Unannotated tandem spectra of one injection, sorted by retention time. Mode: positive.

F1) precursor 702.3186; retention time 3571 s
MZ | abundance
339.297 | 364
364.259 | 1000
390.319 | 67
392.360 | 37
684.489 | 155
685.540 | 23

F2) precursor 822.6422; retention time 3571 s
MZ | abundance
183.992 | 361
395.343 | 21
681.616 | 1000
682.284 | 20
762.657 | 134
763.628 | 148
822.631 | 75

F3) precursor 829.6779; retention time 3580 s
MZ | abundance
184.010 | 1000
309.305 | 40
630.680 | 124
644.736 | 26
688.738 | 21
706.623 | 34
769.745 | 40
770.703 | 52
786.722 | 71
811.761 | 380
812.544 | 25

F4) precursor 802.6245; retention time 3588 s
MZ | abundance
184.021 | 762
184.929 | 28
386.323 | 22
414.364 | 48
509.394 | 21
603.686 | 98
617.705 | 27
639.715 | 29
640.743 | 35
660.723 | 21
661.699 | 182
678.767 | 21
679.708 | 92
758.693 | 141
759.653 | 1000
784.847 | 32

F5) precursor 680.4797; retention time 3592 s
MZ | abundance
311.388 | 88
410.481 | 60
423.194 | 35
424.461 | 40
535.445 | 32
552.522 | 33
565.873 | 39
592.737 | 47
604.565 | 34
620.562 | 45
622.760 | 115
624.492 | 93
626.960 | 33
644.833 | 65
645.587 | 44
661.808 | 126
662.620 | 1000
663.672 | 223

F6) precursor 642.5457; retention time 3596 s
MZ | abundance
266.278 | 28
284.338 | 31
304.302 | 38
356.430 | 59
357.391 | 101
358.725 | 50
359.341 | 144
360.391 | 43
361.276 | 40
362.302 | 26
582.641 | 31
584.545 | 38
606.488 | 48
607.502 | 25
614.636 | 33
622.710 | 29
624.733 | 1000
625.570 | 334

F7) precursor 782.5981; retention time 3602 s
MZ | abundance
389.357 | 158
390.376 | 262
391.416 | 118
392.377 | 460
393.359 | 538
394.347 | 189
599.612 | 133
602.696 | 27
641.686 | 96
722.839 | 60
723.645 | 1000
739.697 | 51
763.706 | 135
764.708 | 128

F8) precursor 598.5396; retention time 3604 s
MZ | abundance
325.368 | 11
579.627 | 61
580.631 | 13
598.537 | 1000

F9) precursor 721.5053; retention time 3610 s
MZ | abundance
183.985 | 1000
185.057 | 90
371.096 | 104
397.287 | 27
565.731 | 81
566.617 | 44
580.647 | 56
601.599 | 25
606.716 | 26
623.743 | 48
661.740 | 39
663.517 | 26
702.774 | 28
703.775 | 133
704.629 | 37

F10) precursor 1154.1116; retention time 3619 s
MZ | abundance
587.593 | 510
588.598 | 1000
589.671 | 543
1135.906 | 29

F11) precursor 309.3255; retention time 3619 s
MZ | abundance
309.189 | 5
309.205 | 5
309.237 | 7
309.257 | 5
309.269 | 8
309.327 | 1000

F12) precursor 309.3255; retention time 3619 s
MZ | abundance
95.025 | 178
97.121 | 114
123.098 | 67
154.092 | 128
157.092 | 317
161.125 | 82
193.097 | 101
203.005 | 107
209.224 | 146
233.040 | 198
249.211 | 381
253.227 | 115
265.274 | 340
267.204 | 214
273.181 | 194
281.304 | 369
291.304 | 1000
292.260 | 440

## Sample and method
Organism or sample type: Homo sapiens
Instrument: LTQ Orbitrap Velos
Preparation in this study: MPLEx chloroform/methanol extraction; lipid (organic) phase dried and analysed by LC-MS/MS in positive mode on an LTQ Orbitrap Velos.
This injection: method: lipidomics, positive mode; time: 24 hours; treatment: MERS-CoV delta35 mutant infection; material: Calu-3 2B4 cells
Title: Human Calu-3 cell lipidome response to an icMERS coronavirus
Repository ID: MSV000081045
